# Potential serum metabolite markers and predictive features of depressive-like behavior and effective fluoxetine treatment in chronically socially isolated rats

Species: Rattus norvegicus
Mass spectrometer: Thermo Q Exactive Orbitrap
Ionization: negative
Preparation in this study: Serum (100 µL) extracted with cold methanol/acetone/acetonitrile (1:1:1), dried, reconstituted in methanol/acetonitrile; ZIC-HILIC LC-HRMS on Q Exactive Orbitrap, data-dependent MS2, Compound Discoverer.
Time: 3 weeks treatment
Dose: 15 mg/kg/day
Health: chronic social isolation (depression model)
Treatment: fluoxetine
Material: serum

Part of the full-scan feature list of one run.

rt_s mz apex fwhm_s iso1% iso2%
733 89.021 9.5e4 23 - -
733 95.026 8.2e4 13 - -
733 216.024 8.0e4 13 - -
733 96.010 6.4e4 122 - -
733 107.040 6.2e4 10 - -
733 161.995 6.1e4 13 - -
733 111.021 5.9e4 13 - -
733 203.961 5.7e4 13 - -
733 75.028 5.6e4 10 - -
733 250.093 5.4e4 23 - -
733 166.045 5.0e4 16 - -
733 171.078 5.0e4 10 - -
733 201.089 4.5e4 13 - -
733 144.031 3.5e4 20 - -
733 219.015 2.6e4 33 - -
733 100.005 2.3e4 30 - -
733 217.083 2.1e4 13 - -
733 139.005 1.4e4 76 - -
733 187.073 1.2e4 16 - -
733 209.056 1.2e4 53 - -
733 165.032 9.6e3 79 - -
737 189.014 2.9e5 16 - -
737 104.033 1.5e5 13 - -
737 89.003 8.8e4 20 - -
737 161.058 6.6e4 16 - -
737 172.062 1.3e4 69 - -
740 216.049 4.0e5 20 - -
740 61.988 2.2e5 16 - -
740 247.094 1.6e5 13 - -
740 200.018 6.8e4 13 - -
740 219.099 5.2e4 13 - -
740 205.029 3.5e4 13 - -
740 176.021 2.9e4 39 - -
740 136.038 2.5e4 17 - -
740 115.005 2.1e4 39 - -
740 318.081 1.6e4 23 - -
740 68.014 1.2e4 49 - -
740 166.052 9.7e3 72 - -
743 86.000 2.2e5 33 - -
743 222.000 5.7e4 13 - -
743 203.018 2.8e4 30 - -
743 140.036 2.2e4 155 - -
743 263.038 1.9e4 10 - -
743 520.910 1.2e4 16 - -
743 130.959 1.1e4 86 - -
743 204.049 1.1e4 16 - -
743 271.092 8.0e3 16 - -
743 215.010 7.3e3 13 - -
746 132.869 2.3e5 17 - -
746 128.961 1.3e5 96 - -
746 89.047 8.5e4 23 - -
746 384.935 4.2e4 16 - -
746 308.099 3.1e4 39 - -
746 452.923 2.8e4 16 - -
746 496.949 1.7e4 13 - -
746 293.049 1.5e4 16 - -
746 564.331 1.3e4 43 - -
746 113.019 1.1e4 13 - -
746 82.946 1.1e4 23 - -
746 130.063 8.4e3 59 - -
750 162.078 2.0e5 13 - -
750 157.873 6.3e4 23 - -
750 292.987 3.2e4 20 - -
750 150.999 3.1e4 284 - -
750 230.065 3.0e4 16 - -
750 158.016 2.4e4 29 - -
750 428.962 2.2e4 13 - -
750 98.908 1.3e4 20 - -
750 326.903 1.1e4 16 - -
750 163.062 1.0e4 56 - -
750 163.909 9.8e3 16 - -
750 240.947 8.3e3 16 - -
753 201.039 4.5e5 26 7 -
753 174.003 3.8e5 23 4 -
753 269.088 2.6e5 26 12 -
753 227.104 2.1e5 23 - -
753 134.866 1.7e5 23 - -
753 307.115 1.0e5 33 11 -
753 129.977 8.9e4 26 - -
753 89.034 4.8e4 33 - -
753 214.049 4.3e4 10 - -
753 138.032 3.9e4 192 - -
753 360.974 2.9e4 20 - -
753 540.331 2.6e4 82 - -
753 267.072 2.2e4 66 - -
753 375.102 1.9e4 16 - -
753 295.091 1.8e4 30 - -
753 92.929 1.7e4 23 - -
753 238.950 1.5e4 13 - -
753 175.026 1.2e4 92 - -
753 118.006 1.2e4 89 - -
753 94.926 1.1e4 16 - -
753 180.925 1.0e4 13 - -
753 172.987 8.2e3 16 - -
753 140.011 7.9e3 13 - -
756 400.112 7.2e4 16 - -
756 136.864 7.2e4 23 - -
756 300.193 6.1e4 26 - -
756 281.108 5.1e4 16 - -
756 247.044 4.0e4 46 - -
756 251.077 3.8e4 135 - -
756 218.964 2.5e4 102 - -
756 233.155 1.6e4 36 - -
756 303.233 1.4e4 86 - -
756 307.065 1.2e4 86 - -
760 185.057 3.9e5 13 - -
760 128.037 3.0e5 13 - -
760 225.050 2.3e5 13 - -
760 141.068 8.4e4 16 - -
760 181.073 1.5e4 79 - -
763 75.009 4.5e5 49 - -
763 131.078 1.4e5 10 - -
763 310.063 9.9e4 13 - -
763 221.013 7.3e4 83 - -
763 174.079 5.5e4 13 - -
763 72.993 4.9e4 141 - -
763 127.016 3.4e4 122 - -
763 354.152 3.1e4 13 - -
763 148.992 2.2e4 20 - -
763 69.009 1.6e4 109 - -
763 165.057 1.5e4 69 - -
763 208.083 1.4e4 33 - -
763 178.045 1.3e4 76 - -
763 123.010 1.1e4 63 - -
763 588.331 1.1e4 13 - -
763 224.050 1.0e4 39 - -
763 259.093 9.9e3 36 - -
763 171.067 9.9e3 69 - -
763 138.057 8.7e3 26 - -
763 78.919 8.1e3 82 - -
763 157.038 8.1e3 29 - -
766 149.047 2.9e5 16 4 -
766 175.087 2.5e5 13 - -
766 237.084 2.3e5 13 - -
766 147.031 1.8e5 13 - -
766 632.205 1.7e5 23 - -
766 157.063 1.6e5 13 - -
766 133.015 1.6e5 16 - -
766 210.066 1.4e5 13 - -
766 175.073 1.3e5 16 - -
766 220.094 1.2e5 13 - -
766 439.153 8.8e4 13 - -
766 124.009 7.9e4 33 - -
766 114.057 7.8e4 16 - -
766 286.102 6.9e4 20 - -
766 259.066 6.1e4 16 - -
766 320.018 5.4e4 13 - -
766 232.047 4.9e4 13 - -
766 361.022 4.9e4 13 - -
766 129.021 4.7e4 36 - -
766 152.003 3.6e4 13 - -
766 187.098 2.9e4 36 - -
766 258.050 2.5e4 13 - -
766 378.241 2.3e4 59 - -
766 187.943 2.1e4 30 - -
766 380.257 1.6e4 20 - -
766 146.037 1.3e4 49 - -
769 89.028 3.1e5 26 - -
769 166.073 2.9e5 13 - -
769 126.937 2.8e5 82 4 -
769 286.060 1.3e5 26 11 -
769 235.926 1.1e5 36 - -
769 469.781 4.0e4 23 - -
769 226.084 3.1e4 13 - -
769 284.125 2.6e4 16 - -
769 250.093 2.5e4 20 - -
769 232.932 1.9e4 23 - -
769 352.853 1.8e4 33 - -
769 114.029 1.1e4 89 - -
769 124.016 1.1e4 86 - -
769 77.015 1.1e4 33 - -
769 294.179 7.8e3 23 - -
773 103.041 4.9e5 17 - -
773 132.869 2.7e5 13 - -
773 66.010 8.2e4 86 - -
773 246.110 6.6e4 13 - -
773 160.063 2.2e4 16 - -
773 115.922 1.2e4 116 - -
773 84.944 9.4e3 17 - -
773 132.068 8.8e3 69 - -
776 181.030 1.2e5 13 - -
776 129.977 8.4e4 63 - -
776 172.959 5.0e4 66 - -
776 633.208 3.7e4 23 44 -
776 155.047 3.6e4 26 - -
776 832.876 2.3e4 17 93 -
776 266.088 2.1e4 36 - -
776 700.193 1.5e4 16 - -
776 134.001 1.5e4 149 - -
776 126.906 1.1e4 82 - -
779 268.086 3.3e5 13 - -
779 73.971 1.2e5 151 - -
779 174.957 5.0e4 53 - -
779 529.755 2.0e4 26 69 -
779 171.948 1.9e4 96 - -
779 112.005 9.3e3 60 - -
779 163.051 8.1e3 26 - -
783 401.215 2.7e5 13 16 -
783 296.086 1.5e5 13 - -
783 303.131 1.1e5 13 - -
